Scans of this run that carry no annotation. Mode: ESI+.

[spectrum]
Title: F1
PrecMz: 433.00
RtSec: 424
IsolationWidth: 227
Peak,MZ,height
1,55.0183,97
2,55.0546,823
3,59.0607,416
4,79.0592,113
5,82.0727,96
6,83.0568,117
7,83.0932,184
8,89.0659,354
9,91.0596,149
10,95.0536,110
11,100.1156,724
12,111.0443,140
13,133.0861,385
14,177.1124,161
15,182.1544,107
16,210.1492,385
17,227.1757,1000
18,228.1597,137
19,228.1792,123
20,249.1577,580
21,337.2125,131
22,395.2157,240

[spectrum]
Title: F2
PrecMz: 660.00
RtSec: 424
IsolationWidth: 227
Peak,MZ,height
1,55.0546,139
2,83.0568,36
3,83.0932,127
4,100.0793,125
5,100.1156,488
6,111.0443,187
7,112.0759,54
8,126.0916,36
9,128.0708,104
10,140.0709,43
11,182.1543,644
12,183.1577,76
13,210.1492,125
14,249.1577,44
15,581.3918,89
16,599.4020,1000
17,600.4054,354
18,601.4080,73
19,621.3840,508
20,622.3874,177
21,623.3903,38
22,637.3578,36

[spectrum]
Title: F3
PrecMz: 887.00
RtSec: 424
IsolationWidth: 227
Peak,MZ,height
1,70.0655,64
2,80.9554,118
3,85.0353,89
4,88.9844,157
5,91.0629,78
6,96.9253,363
7,98.9225,118
8,112.8960,1000
9,114.8933,464
10,128.9538,64
11,136.0624,82
12,139.9149,170
13,144.9280,78
14,145.0500,66
15,152.0573,75
16,164.9209,388
17,180.8949,208
18,196.8689,78
19,204.8320,68
20,210.1497,68
21,227.1762,62
22,249.1575,82

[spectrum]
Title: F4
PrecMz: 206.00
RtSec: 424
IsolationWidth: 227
Peak,MZ,height
1,53.0026,14
2,53.0390,30
3,55.0182,23
4,55.0546,161
5,59.0495,18
6,59.0607,141
7,65.0389,23
8,67.0545,20
9,79.0592,19
10,81.0410,24
11,81.0774,17
12,82.0727,15
13,83.0568,16
14,83.0932,80
15,91.0595,24
16,95.0536,29
17,97.0319,13
18,98.9789,18
19,100.1156,1000
20,101.1179,69
21,107.0870,21
22,111.0442,30

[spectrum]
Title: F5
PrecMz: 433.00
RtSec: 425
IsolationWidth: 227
Peak,MZ,height
1,55.0183,92
2,55.0546,847
3,59.0607,440
4,79.0592,111
5,82.0727,92
6,83.0568,121
7,83.0932,191
8,89.0660,363
9,91.0596,150
10,95.0537,115
11,100.1157,759
12,111.0443,137
13,133.0862,391
14,177.1125,161
15,182.1544,113
16,210.1493,388
17,227.1758,1000
18,228.1600,135
19,228.1795,126
20,249.1578,540
21,337.2126,124
22,395.2158,238

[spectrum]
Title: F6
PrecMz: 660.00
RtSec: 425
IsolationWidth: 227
Peak,MZ,height
1,55.0546,133
2,83.0568,32
3,83.0932,126
4,100.0792,121
5,100.1156,474
6,101.1179,31
7,111.0442,184
8,112.0758,57
9,126.0915,36
10,128.0708,102
11,140.0708,39
12,182.1542,635
13,183.1577,76
14,210.1492,119
15,581.3915,93
16,599.4017,1000
17,600.4052,349
18,601.4078,76
19,621.3837,501
20,622.3873,178
21,623.3898,35
22,637.3577,32

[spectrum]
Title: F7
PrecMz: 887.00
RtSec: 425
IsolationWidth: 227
Peak,MZ,height
1,80.9554,114
2,85.0353,87
3,88.9845,125
4,96.9253,291
5,98.9223,96
6,100.1158,64
7,112.0509,70
8,112.8960,1000
9,114.8932,373
10,116.8911,79
11,123.9411,64
12,128.9539,80
13,136.0621,69
14,139.9150,137
15,144.9278,66
16,152.0569,73
17,162.9771,66
18,164.9210,455
19,180.8950,221
20,196.8692,77
21,210.1496,71
22,227.1757,64

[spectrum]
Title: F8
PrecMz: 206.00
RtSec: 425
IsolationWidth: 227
Peak,MZ,height
1,51.0234,19
2,53.0026,15
3,53.0390,26
4,55.0183,22
5,55.0546,154
6,59.0495,16
7,59.0607,118
8,65.0388,22
9,67.0545,17
10,79.0592,19
11,81.0411,22
12,83.0568,15
13,83.0932,74
14,91.0595,27
15,93.0743,14
16,95.0536,27
17,98.9789,17
18,100.1156,1000
19,101.1179,63
20,109.0649,15
21,111.0442,24
22,139.0868,14

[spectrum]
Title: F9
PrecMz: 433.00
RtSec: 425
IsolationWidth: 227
Peak,MZ,height
1,55.0183,110
2,55.0546,873
3,59.0607,440
4,79.0591,115
5,83.0568,121
6,83.0932,187
7,89.0659,373
8,91.0596,170
9,95.0536,114
10,100.1156,771
11,111.0443,141
12,133.0861,445
13,177.1124,192
14,182.1543,124
15,210.1492,411
16,227.1757,1000
17,228.1597,151
18,228.1793,126
19,249.1577,572
20,337.2126,114
21,343.3072,104
22,395.2158,229

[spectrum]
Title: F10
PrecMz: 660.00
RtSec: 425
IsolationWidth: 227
Peak,MZ,height
1,55.0546,148
2,83.0568,36
3,83.0932,138
4,100.0792,119
5,100.1156,478
6,111.0442,187
7,112.0758,56
8,126.0915,38
9,128.0708,107
10,140.0708,48
11,182.1542,665
12,183.1576,76
13,210.1491,116
14,581.3915,92
15,582.3948,32
16,599.4017,1000
17,600.4052,356
18,601.4080,75
19,621.3837,514
20,622.3872,169
21,623.3898,38
22,637.3577,33

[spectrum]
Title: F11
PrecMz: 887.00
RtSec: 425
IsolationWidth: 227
Peak,MZ,height
1,70.0654,94
2,80.9554,167
3,85.0354,100
4,88.9843,105
5,96.9254,313
6,98.9225,123
7,100.1158,69
8,112.0508,69
9,112.8960,1000
10,114.8932,393
11,128.9538,92
12,136.0621,92
13,139.9150,142
14,144.9279,79
15,152.0568,81
16,164.9209,429
17,180.8951,212
18,196.8691,79
19,210.1498,136
20,227.1760,80
21,249.1582,80
22,599.4019,165

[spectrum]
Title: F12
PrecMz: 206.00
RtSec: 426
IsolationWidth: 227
Peak,MZ,height
1,53.0026,15
2,53.0390,28
3,55.0182,17
4,55.0546,151
5,59.0607,124
6,65.0388,21
7,67.0544,16
8,79.0591,19
9,81.0410,15
10,81.0773,16
11,82.0727,15
12,83.0568,15
13,83.0932,82
14,91.0596,24
15,93.0742,15
16,95.0536,26
17,98.9789,17
18,100.1156,1000
19,101.1179,62
20,107.0869,18
21,109.0649,16
22,111.0442,32

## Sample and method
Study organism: Air samples (PM2.5)
Acquired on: Q Exactive HF-X
Preparation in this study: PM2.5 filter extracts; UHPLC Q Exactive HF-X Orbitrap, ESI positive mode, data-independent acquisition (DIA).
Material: PM2.5 air sample
Setting: ambient air, Maldives
Method: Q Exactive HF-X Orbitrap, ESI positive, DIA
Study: MCOH LC-Orbitrap HRMS ESI+ POC Dataset
Tags: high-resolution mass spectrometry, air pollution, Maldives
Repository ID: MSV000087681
